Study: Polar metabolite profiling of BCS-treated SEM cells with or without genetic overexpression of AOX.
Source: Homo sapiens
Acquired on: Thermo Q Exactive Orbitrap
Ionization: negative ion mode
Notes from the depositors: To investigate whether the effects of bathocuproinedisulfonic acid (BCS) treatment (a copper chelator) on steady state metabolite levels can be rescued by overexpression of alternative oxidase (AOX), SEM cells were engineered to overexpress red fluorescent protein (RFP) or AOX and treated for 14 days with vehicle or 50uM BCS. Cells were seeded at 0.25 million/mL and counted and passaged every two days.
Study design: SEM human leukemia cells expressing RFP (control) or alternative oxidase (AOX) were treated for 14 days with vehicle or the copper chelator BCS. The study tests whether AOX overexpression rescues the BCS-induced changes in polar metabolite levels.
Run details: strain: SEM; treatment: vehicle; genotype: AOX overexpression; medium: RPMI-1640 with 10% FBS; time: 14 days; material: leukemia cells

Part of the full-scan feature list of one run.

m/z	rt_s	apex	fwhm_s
166.054	6	4.7e5	21
394.965	7	8.5e5	3
257.981	7	1.5e5	3
306.985	7	7.5e4	3
87.045	30	3.2e5	14
279.233	45	1.3e5	3
282.252	45	7.6e4	3
195.906	50	7.6e4	77
116.928	53	3.0e5	85
272.883	58	1.6e5	63
194.906	58	4.7e5	77
166.054	64	4.7e5	47
121.029	66	7.2e5	59
167.038	66	5.6e4	17
166.054	91	4.8e5	19
166.054	95	5.0e5	15
135.945	98	3.1e5	133
865.509	103	3.6e5	8
819.522	103	3.2e5	8
867.523	103	2.3e5	8
773.539	103	1.9e5	8
821.536	103	1.8e5	6
647.249	103	1.4e5	7
167.038	103	6.7e4	12
675.283	103	5.9e4	6
843.523	103	5.1e4	6
534.302	104	2.9e5	7
465.305	104	2.0e5	6
581.372	104	7.6e4	6
747.521	105	8.9e5	9
775.555	105	4.5e5	9
619.219	105	1.1e5	6
745.505	105	8.7e4	5
594.380	105	7.8e4	6
645.233	105	6.7e4	4
508.255	105	6.0e4	3
496.219	105	5.9e4	3
582.379	105	5.3e4	5
456.274	106	2.0e5	6
473.282	106	1.9e5	6
